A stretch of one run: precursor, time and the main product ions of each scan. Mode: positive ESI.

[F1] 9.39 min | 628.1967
vs over 50%: 223.064 299.062 355.070 | s 20 to 50%: 225.043 285.009 356.071 357.068 359.029 371.101 | m 5 to 20%: 73.048 91.057 149.046 167.056 207.031 224.064 266.999 281.050 286.011 297.082 300.062 301.062 341.019 360.028 372.104 373.095 429.086 | w up to 5%: 282.051 287.005

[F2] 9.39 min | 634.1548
vs over 50%: 357.069 634.147 | s 20 to 50%: 223.064 225.061 227.041 300.061 301.060 356.068 358.063 361.027 | m 5 to 20%: 149.045 224.068 226.044 268.995 282.054 285.004 286.011 287.007 299.061 355.073 359.028 359.067 360.035 372.103 373.102 374.098

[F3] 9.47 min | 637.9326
vs over 50%: 87.045 635.155 | s 20 to 50%: 90.979 203.127 226.953 283.264 617.434 636.147

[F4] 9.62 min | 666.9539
vs over 50%: 87.045 | m 5 to 20%: 117.092 203.129

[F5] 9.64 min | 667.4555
vs over 50%: 87.045 | s 20 to 50%: 117.092 646.435 | m 5 to 20%: 203.128

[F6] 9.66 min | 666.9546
vs over 50%: 87.044 | s 20 to 50%: 203.132 226.951 665.444

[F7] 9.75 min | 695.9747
vs over 50%: 87.044 117.092 | s 20 to 50%: 203.129 675.451

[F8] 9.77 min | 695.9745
vs over 50%: 87.044 | s 20 to 50%: 145.088 175.134 203.128 675.463 693.476 | m 5 to 20%: 117.090

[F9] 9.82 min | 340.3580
vs over 50%: 340.358 | m 5 to 20%: 88.077

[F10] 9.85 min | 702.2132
vs over 50%: 355.071 | s 20 to 50%: 223.063 285.009 299.062 356.071 357.066 359.029 371.102 698.952 | m 5 to 20%: 73.046 117.090 167.055 184.073 224.067 225.043 266.999 281.050 286.010 297.083 300.062 301.060 341.018 342.018 360.029 361.027 372.101 373.085 429.091 430.097 431.085 445.120 698.452 699.452 699.960 | w up to 5%: 287.008 438.287

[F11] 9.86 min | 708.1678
vs over 50%: 706.149 706.486 708.171 | s 20 to 50%: 356.067 357.066 | m 5 to 20%: 223.066 224.066 300.060 355.067 358.066 401.301 432.086

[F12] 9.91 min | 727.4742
vs over 50%: 727.472 | s 20 to 50%: 87.044 | m 5 to 20%: 203.129 226.952 724.811 | w up to 5%: 591.396 725.148

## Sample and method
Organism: Mus musculus
Acquired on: maXis
Preparation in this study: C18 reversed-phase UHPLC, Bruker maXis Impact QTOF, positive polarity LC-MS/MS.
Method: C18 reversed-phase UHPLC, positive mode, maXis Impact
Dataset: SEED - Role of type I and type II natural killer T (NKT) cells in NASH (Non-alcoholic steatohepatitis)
